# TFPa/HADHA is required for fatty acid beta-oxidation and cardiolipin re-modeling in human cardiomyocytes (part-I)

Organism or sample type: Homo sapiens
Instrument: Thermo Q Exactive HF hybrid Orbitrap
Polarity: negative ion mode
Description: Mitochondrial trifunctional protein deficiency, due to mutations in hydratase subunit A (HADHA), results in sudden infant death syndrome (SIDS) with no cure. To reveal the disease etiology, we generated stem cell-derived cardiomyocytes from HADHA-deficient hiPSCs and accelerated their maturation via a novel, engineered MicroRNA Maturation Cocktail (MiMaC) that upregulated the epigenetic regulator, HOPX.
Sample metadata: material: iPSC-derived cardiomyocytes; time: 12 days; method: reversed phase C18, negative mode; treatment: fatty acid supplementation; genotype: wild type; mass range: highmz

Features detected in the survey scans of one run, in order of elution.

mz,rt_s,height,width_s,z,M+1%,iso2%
1247.836,270,1.8e4,2,-,-,-
1394.979,270,1.7e4,2,-,-,-
1746.086,270,1.2e5,4,1,88,-
1503.064,270,1.1e5,3,1,92,50
1632.055,270,1.1e5,3,1,89,-
1664.107,270,5.8e4,3,-,-,-
1518.026,270,5.0e4,3,1,99,54
1717.042,270,4.9e4,4,-,-,-
1516.058,270,4.7e4,4,1,69,-
1251.797,270,4.5e4,4,1,66,28
1603.009,270,3.8e4,3,1,87,-
1271.858,270,2.9e4,1,1,61,42
1888.236,270,2.6e4,3,1,70,-
1606.095,270,2.1e4,1,-,-,-
1686.018,270,1.9e4,3,-,-,-
1319.875,270,1.9e4,2,-,-,-
1738.042,270,1.9e4,3,-,-,-
1607.048,271,1.2e5,3,-,-,-
1771.199,271,8.8e4,2,1,78,33
1743.060,271,5.5e4,4,-,-,-
1856.184,271,3.6e4,3,1,94,76
1714.023,271,2.7e4,3,1,90,64
1531.008,271,2.7e4,3,-,-,-
1737.037,271,1.8e4,3,-,-,-
1666.017,271,1.8e4,3,1,80,-
1712.028,271,1.8e4,2,1,59,-
1654.070,271,1.7e4,2,-,-,-
1605.024,271,1.6e4,1,-,-,-
1860.213,271,9.1e4,2,1,96,67
1745.078,271,8.4e4,4,-,-,-
1834.197,271,7.6e4,3,1,103,61
1885.216,271,7.0e4,3,1,105,64
1718.050,271,6.6e4,4,-,-,-
1909.219,271,4.4e4,3,1,113,76
1629.032,271,3.9e4,2,1,99,-
1882.196,271,3.7e4,2,1,100,69
1523.054,271,2.9e4,5,-,-,-
1678.110,271,2.7e4,5,-,-,-
1767.063,271,2.4e4,4,-,-,-
1687.023,271,2.0e4,3,1,86,61
1692.028,271,5.0e4,2,1,114,84
1734.137,271,2.8e4,2,1,150,86
1668.023,271,2.4e4,2,-,-,-
1646.050,272,1.2e5,5,-,-,-
1621.046,272,8.4e4,4,-,-,-
1655.072,272,1.8e4,2,-,-,-
1620.109,272,1.2e5,3,-,-,-
1644.124,272,9.8e4,2,1,50,-
1810.199,272,5.6e4,2,1,105,65
1557.027,272,4.6e4,4,-,-,-
1758.133,272,2.8e4,2,1,89,70
1691.020,272,1.7e4,2,-,-,-
1542.075,272,1.3e5,4,1,93,-
1529.077,272,7.0e4,3,1,97,49
1683.101,272,4.6e4,4,1,79,-
1709.127,272,3.9e4,3,1,107,76
1669.035,272,3.7e4,2,-,-,-
1832.186,272,2.9e4,2,1,107,-
1732.118,272,1.7e4,2,1,82,-
1565.058,272,4.5e4,4,-,-,-
1864.240,272,2.8e4,2,1,93,66
1681.094,272,3.3e4,4,-,-,-
1640.097,273,9.1e4,4,-,-,-
1659.104,273,5.8e4,4,-,-,-
1606.098,273,2.7e4,2,-,-,-
1582.104,273,2.2e4,4,-,-,-
1532.105,273,2.0e4,3,-,-,-
1596.032,273,1.2e5,3,1,97,-
1608.130,273,1.0e5,2,1,98,52
1653.139,273,4.8e4,3,-,-,-
1602.084,273,3.8e4,4,1,46,-
1682.094,273,3.7e4,4,-,-,-
1690.138,273,3.3e4,2,-,-,-
1655.134,273,2.5e4,2,1,39,-
1706.127,274,2.0e4,1,-,-,-
1666.057,274,2.2e4,2,-,-,-
1601.077,274,7.9e4,4,-,-,-
1595.109,274,6.6e4,4,-,-,-
1628.064,274,3.3e4,2,-,-,-
1578.081,274,3.3e4,4,1,118,107
1642.009,274,2.3e4,3,1,83,-
1630.057,274,2.1e4,3,-,-,-
1550.050,274,1.3e5,3,1,88,47
1573.029,274,5.8e4,2,-,-,-
1564.060,274,5.1e4,4,-,-,-
1613.083,274,3.3e4,1,-,-,-
1692.125,274,2.4e4,2,-,-,-
1707.118,274,2.3e4,4,1,79,-
1524.032,274,2.2e4,3,1,84,-
1519.059,274,2.1e4,2,-,-,-
1288.784,274,3.0e4,3,-,-,-
1539.059,274,2.3e4,1,-,-,-
1631.061,274,1.8e4,2,-,-,-
1263.734,274,1.7e4,2,-,-,-
1583.047,274,6.9e4,2,1,96,-
1228.762,274,6.2e4,3,-,-,-
1605.023,274,2.7e4,1,1,103,-
1518.055,274,2.6e4,3,-,-,-
1526.023,275,2.6e4,2,1,68,-
1227.758,275,8.9e4,3,-,-,-
1538.053,275,6.0e4,2,-,-,-
1287.780,275,4.1e4,3,-,-,-
1229.765,275,2.8e4,3,-,-,-
1534.054,275,2.2e4,1,-,-,-
1581.093,275,1.8e4,1,-,-,-
1277.811,275,7.3e4,2,1,83,35
1529.133,275,1.3e5,1,1,90,47
1588.117,275,8.9e4,2,1,88,-
1558.109,275,7.0e4,2,1,105,52
1670.124,275,2.5e4,2,1,65,-
1439.061,275,2.1e4,2,-,-,-
1399.037,275,1.7e4,2,1,62,41
1463.078,276,7.7e4,3,-,-,-
1500.116,276,4.8e4,4,1,79,-
1523.114,276,4.3e4,2,1,112,109
1565.121,276,4.2e4,3,-,-,-
1486.609,276,3.9e4,1,1,76,31
1386.935,276,3.4e4,2,1,91,69
1498.104,276,2.8e4,2,-,-,-
1567.135,276,2.4e4,2,-,-,-
1554.135,276,2.0e4,2,-,-,-
1890.900,276,2.0e4,1,2,154,-
1839.402,276,6.6e4,4,1,64,44
1600.137,276,5.9e4,5,1,83,-
1839.901,276,5.0e4,4,1,83,-
1486.130,276,4.8e4,5,1,95,60
1863.400,276,2.9e4,4,1,132,100
1875.397,276,2.0e4,3,-,-,-
1860.403,276,1.9e4,3,-,-,-
1894.402,276,1.7e4,2,-,-,-
1899.899,276,1.7e4,2,-,-,-
1405.133,276,6.8e4,5,-,-,-
1473.617,276,5.1e4,4,1,43,-
1333.054,276,4.8e4,5,1,108,-
1862.903,276,3.3e4,4,1,76,106
1884.914,276,3.2e4,4,1,65,-
1853.397,276,2.7e4,2,1,91,86
1877.909,276,2.7e4,5,-,-,-
1885.411,276,2.5e4,4,1,63,63
1398.040,276,2.4e4,5,-,-,-
1847.906,276,2.3e4,2,2,133,-
1575.145,276,1.8e4,2,-,-,-
1580.146,276,1.8e4,3,1,46,-
1416.064,276,1.8e4,4,-,-,-
1495.099,276,2.4e4,4,-,-,-
1892.908,276,1.9e4,4,-,-,-
1814.402,276,1.8e4,4,2,130,-
1449.624,276,1.8e4,2,-,-,-
1458.616,277,1.0e5,4,2,142,-
1471.619,277,8.2e4,4,2,154,-
1837.902,277,6.5e4,4,2,112,-
1830.909,277,4.5e4,4,1,83,81
1832.400,277,3.4e4,4,-,-,-
1873.918,277,2.9e4,3,-,-,-
1784.885,277,2.7e4,2,2,227,-
1868.907,277,2.5e4,4,1,109,-
1855.909,277,2.3e4,5,2,142,-
1875.901,277,2.1e4,5,-,-,-
1889.410,277,1.9e4,5,-,-,-
1713.871,277,1.9e4,3,1,39,-
1498.620,277,1.8e4,6,-,-,-
1850.922,277,1.2e5,4,1,58,-
1851.420,277,9.2e4,4,1,52,-
1822.904,277,8.5e4,3,2,145,-
1819.914,277,4.7e4,3,1,53,91
1858.918,277,4.4e4,4,-,-,-
1856.925,277,4.0e4,4,2,137,-
1834.909,277,3.9e4,3,-,-,-
1464.647,277,3.9e4,3,-,-,-
1820.414,277,3.7e4,3,1,82,-
1457.142,277,3.7e4,3,2,165,-
1433.604,277,3.2e4,4,2,175,-
1406.137,277,3.0e4,5,-,-,-
1796.397,277,2.5e4,3,2,145,-
1791.890,277,2.5e4,4,-,-,-
1470.141,277,2.3e4,4,-,-,-
1485.606,277,1.9e4,2,-,-,-
1773.900,277,1.7e4,3,2,129,-
1319.038,277,1.1e5,5,-,-,-
1842.418,277,8.7e4,3,2,143,-
1828.406,277,4.3e4,4,2,125,-
1463.932,277,4.1e4,3,-,-,-
1595.159,277,3.1e4,4,1,35,-
1391.115,277,2.9e4,2,-,-,-
1888.920,277,2.2e4,2,-,-,-
1466.630,277,2.1e4,3,-,-,-
1788.413,277,2.1e4,4,-,-,-
1415.059,277,1.7e4,3,-,-,-
1493.112,277,1.2e5,4,1,46,-
1835.914,277,1.1e5,3,1,66,-
1836.413,277,9.8e4,3,-,-,-
1778.907,277,8.4e4,3,1,50,17
1849.419,277,8.3e4,3,2,160,-
1449.104,277,6.3e4,5,-,-,-
1830.410,277,5.7e4,4,1,76,-
1777.391,277,5.4e4,3,1,141,-
1427.117,277,5.3e4,3,1,29,-
1425.607,277,4.9e4,3,2,194,-
1508.184,277,4.3e4,4,1,93,-
1465.371,277,3.3e4,2,-,-,-
1884.418,277,3.2e4,4,-,-,-
1452.623,277,2.9e4,4,1,96,55
1881.915,277,2.7e4,4,-,-,-
1866.403,277,2.4e4,5,-,-,-
1792.392,277,2.3e4,3,-,-,-
1774.901,277,2.2e4,4,-,-,-
1876.406,278,2.2e4,5,2,127,-
1279.997,278,1.7e4,15,-,-,-
1805.406,278,7.3e4,4,1,54,32
1819.413,278,4.7e4,4,-,-,-
1827.905,278,4.3e4,4,1,124,97
1465.641,278,4.0e4,3,-,-,-
1871.409,278,3.1e4,3,1,163,-
1806.902,278,2.8e4,4,-,-,-
1536.159,278,2.2e4,2,-,-,-
1520.132,278,1.2e5,5,-,-,-
1480.121,278,1.2e5,4,-,-,-
1835.413,278,8.9e4,3,-,-,-
1594.155,278,8.4e4,4,-,-,-
1404.128,278,8.2e4,5,-,-,-
1777.893,278,7.2e4,3,-,-,-
1837.404,278,6.5e4,4,-,-,-
1880.424,278,6.5e4,3,1,59,-
1858.423,278,6.2e4,4,-,-,-
1880.921,278,5.3e4,4,-,-,-
1390.113,278,4.6e4,3,-,-,-
1787.919,278,4.4e4,4,-,-,-
1776.889,278,3.7e4,3,-,-,-
1841.908,278,3.5e4,5,-,-,-
1890.916,278,2.8e4,4,-,-,-
1868.406,278,2.7e4,4,1,88,-
1882.910,278,2.3e4,4,-,-,-
1883.412,278,2.3e4,4,-,-,-
1913.915,278,1.9e4,3,-,-,-
1859.913,279,2.3e4,4,-,-,-
1898.407,279,1.9e4,3,-,-,-
1887.910,279,1.8e4,4,-,-,-
1805.906,279,5.7e4,4,-,-,-
1871.918,279,4.2e4,3,1,92,-
1848.914,279,4.2e4,4,-,-,-
1833.398,279,2.8e4,2,1,76,-
1427.617,279,2.7e4,3,-,-,-
1883.914,279,2.6e4,5,-,-,-
1792.886,279,2.0e4,2,-,-,-
1847.399,279,1.9e4,4,-,-,-
1910.404,279,1.6e4,4,-,-,-
1914.913,279,1.6e4,2,1,70,77
1505.124,279,1.3e5,4,1,56,25
1878.922,279,7.3e4,3,2,114,-
1481.126,279,4.2e4,4,-,-,-
1599.134,279,3.5e4,4,-,-,-
1867.403,279,3.2e4,4,-,-,-
1877.407,279,3.1e4,4,1,144,-
1859.414,279,3.0e4,4,-,-,-
1866.904,279,2.9e4,4,1,107,-
1891.915,279,2.7e4,5,-,-,-
1890.414,279,2.7e4,4,-,-,-
1846.900,279,2.7e4,2,-,-,-
1813.906,279,2.6e4,4,-,-,-
1502.114,279,2.4e4,5,-,-,-
1629.158,279,2.4e4,4,-,-,-
1862.401,279,2.3e4,5,-,-,-
1914.410,279,2.1e4,3,-,-,-
1455.145,279,1.8e4,4,-,-,-
1920.915,279,1.8e4,4,1,87,-
1906.406,279,1.6e4,2,1,101,88
1320.041,279,9.7e4,5,1,38,-
1549.155,279,6.7e4,4,-,-,-
1614.139,279,5.4e4,5,-,-,-
1624.207,279,4.4e4,4,1,46,-
1482.164,279,3.7e4,3,1,83,38
1870.406,279,2.7e4,4,-,-,-
1889.910,279,2.5e4,2,-,-,-
1892.413,279,2.4e4,4,-,-,-
1833.898,279,2.3e4,2,-,-,-
1510.186,279,2.0e4,4,-,-,-
1793.394,279,2.0e4,1,-,-,-
1882.413,279,1.9e4,3,-,-,-
1902.407,279,1.7e4,1,-,-,-
1860.911,279,2.1e4,4,-,-,-
1870.905,279,2.0e4,4,-,-,-
1921.419,279,1.9e4,1,-,-,-
1615.142,279,5.2e4,5,1,81,-
1586.112,279,3.8e4,6,-,-,-
1511.141,279,3.5e4,1,1,111,-
1659.120,279,3.4e4,3,-,-,-
1550.137,279,3.3e4,2,-,-,-
1623.196,279,3.0e4,4,-,-,-
1450.626,279,2.1e4,4,-,-,-
1893.405,279,1.9e4,2,1,53,-
1566.122,279,2.3e4,5,-,-,-
1672.137,280,1.1e5,2,1,100,57
1451.619,280,3.0e4,2,-,-,-
1551.141,280,2.7e4,2,1,80,110
1509.089,280,1.7e4,2,1,102,-
1295.821,280,1.1e5,3,1,73,32
1497.105,280,1.1e5,2,1,90,63
1460.621,280,9.1e4,5,1,31,-
1461.125,280,6.0e4,2,-,-,-
1474.109,280,5.2e4,2,1,52,-
1495.069,280,3.1e4,4,1,76,-
1658.123,280,3.0e4,2,-,-,-
1531.136,280,2.5e4,2,-,-,-
1499.623,280,1.8e4,6,-,-,-
1485.057,280,1.7e4,2,-,-,-
1561.092,280,8.5e4,2,1,102,-
1511.077,280,6.2e4,2,1,89,-
1644.119,280,5.8e4,6,-,-,-
1269.806,280,4.7e4,3,1,70,50
1776.136,280,4.5e4,2,1,95,61
1362.081,280,4.4e4,2,1,89,37
1567.152,280,4.2e4,2,-,-,-
1574.137,280,4.2e4,2,-,-,-
1275.797,280,3.9e4,3,1,81,-
1669.133,280,3.2e4,2,1,100,-
1699.093,280,3.1e4,3,1,99,-
1612.112,280,2.4e4,1,-,-,-
1660.122,280,2.1e4,4,1,80,-
1697.069,280,1.9e4,2,1,98,-
1667.112,280,1.8e4,4,-,-,-
1690.130,280,1.6e4,2,1,97,-
1701.117,281,1.2e5,2,1,93,55
1725.112,281,6.2e4,2,1,60,40
1723.098,281,5.7e4,2,-,-,-
1675.096,281,5.2e4,3,1,107,-
1535.083,281,4.1e4,2,1,112,-
1585.106,281,3.2e4,7,-,-,-
1637.116,281,3.1e4,2,1,69,-
1560.086,281,2.6e4,2,-,-,-
1598.058,281,2.6e4,3,-,-,-
1683.114,281,2.6e4,2,1,90,-
1606.075,281,2.6e4,3,-,-,-
1582.082,281,2.4e4,3,-,-,-
1693.135,281,2.0e4,2,1,109,81
1633.080,281,2.2e4,2,1,95,-
1605.094,281,1.7e4,2,-,-,-
1746.079,281,1.7e4,1,1,105,-
1724.102,281,4.5e4,2,-,-,-
1707.108,281,2.0e4,2,-,-,-
1607.074,281,1.9e4,2,-,-,-
1574.044,281,3.6e4,2,1,100,-
1600.081,281,1.0e5,2,1,90,-
1453.099,281,5.9e4,4,1,89,-
1576.083,281,5.3e4,2,-,-,-
1584.084,281,3.6e4,3,-,-,-
1614.085,281,3.3e4,2,1,146,-
1631.070,281,2.5e4,2,1,90,-
1569.085,282,1.1e5,2,1,93,-
1624.071,282,1.0e5,5,1,89,-
1577.099,282,8.3e4,3,1,83,45
1616.092,282,7.5e4,2,1,89,-
1640.095,282,7.4e4,3,1,80,-
1492.054,282,7.2e4,4,1,77,44
1622.059,282,6.2e4,1,-,-,-
1670.047,282,6.1e4,2,1,111,-
1685.125,282,6.0e4,2,1,101,40
1608.085,282,5.4e4,2,1,94,-
1500.064,282,5.0e4,2,-,-,-
1444.043,282,3.8e4,2,1,128,-
1694.043,282,3.6e4,2,1,64,-
1599.067,282,2.9e4,3,-,-,-
1450.045,282,2.5e4,3,-,-,-
1365.043,282,2.4e4,2,1,84,43
1289.771,282,2.4e4,5,1,65,-
1496.049,282,2.2e4,2,-,-,-
1477.062,282,2.1e4,1,-,-,-
1708.113,282,2.1e4,2,1,105,66
1639.107,282,1.9e4,6,-,-,-
1523.073,282,4.1e4,2,1,72,49
1549.100,282,3.5e4,3,-,-,-
1532.096,282,3.2e4,7,1,91,-
1481.074,282,2.7e4,1,-,-,-
1556.104,282,3.1e4,2,1,99,-
1572.122,283,1.3e5,3,1,71,-
1564.061,283,1.1e5,2,-,-,-
1522.092,283,9.4e4,3,-,-,-
1547.116,283,8.7e4,3,-,-,-
1446.033,283,7.9e4,3,1,87,80
1571.106,283,7.4e4,3,-,-,-
1554.107,283,6.6e4,4,-,-,-
1474.071,283,6.2e4,2,-,-,-
1426.029,283,2.6e4,4,1,98,-
1460.081,283,2.5e4,3,-,-,-
1919.364,283,2.7e4,3,-,-,-
1455.104,283,2.6e4,3,-,-,-
1943.852,283,2.2e4,3,-,-,-
1537.548,283,2.1e4,2,-,-,-
1881.862,283,2.0e4,1,1,104,-
1858.858,283,2.2e4,3,2,132,-
1549.566,283,2.2e4,3,-,-,-
1858.363,283,2.0e4,2,1,147,-
1692.690,283,2.0e4,2,-,-,-
1913.296,283,1.1e5,3,1,117,70
1474.107,283,9.8e4,2,2,100,-
1623.054,283,8.8e4,4,-,-,-
1905.349,283,8.3e4,3,1,72,29
1469.121,283,8.3e4,4,-,-,-
1553.080,283,7.5e4,4,-,-,-
1905.848,283,6.9e4,3,-,-,-
1555.121,283,5.4e4,4,-,-,-
